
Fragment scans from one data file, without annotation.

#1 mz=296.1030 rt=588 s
main peaks [above 15% of base peak] | 105.0335 264.0768 296.1030
